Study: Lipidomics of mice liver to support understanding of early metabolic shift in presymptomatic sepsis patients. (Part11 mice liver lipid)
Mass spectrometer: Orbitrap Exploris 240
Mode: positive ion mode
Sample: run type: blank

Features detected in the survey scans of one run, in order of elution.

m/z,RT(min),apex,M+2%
805.590,16.35,8.6e4,-
682.514,16.35,8.3e4,-
436.400,16.35,7.0e4,-
745.878,16.35,7.0e4,-
312.362,16.35,6.6e4,-
726.532,16.35,6.1e4,-
274.274,16.36,1.7e5,-
716.437,16.36,1.5e5,-
704.516,16.36,1.4e5,-
557.348,16.36,1.3e5,-
533.280,16.36,1.3e5,-
701.861,16.36,1.3e5,-
731.535,16.36,1.3e5,-
733.544,16.36,1.2e5,-
1007.724,16.36,1.2e5,-
777.574,16.36,1.1e5,-
382.316,16.36,1.1e5,-
513.419,16.36,9.6e4,-
477.301,16.36,7.7e4,-
723.582,16.36,7.7e4,-
447.346,16.36,7.1e4,-
636.980,16.36,6.8e4,-
566.889,16.36,6.4e4,-
838.785,16.38,1.9e5,-
825.773,16.38,1.8e5,-
790.588,16.38,1.7e5,-
779.248,16.38,1.4e5,-
643.150,16.38,1.2e5,-
748.544,16.38,1.2e5,-
587.868,16.38,7.8e4,-
424.897,16.39,1.6e5,-
927.800,16.39,8.4e4,-
760.057,16.39,8.2e4,-
521.829,16.39,6.6e4,-
745.659,16.39,5.2e4,-
818.277,16.40,6.0e4,-
722.582,16.41,2.0e5,-
569.434,16.41,1.1e5,-
414.868,16.41,1.0e5,-
690.500,16.41,9.5e4,-
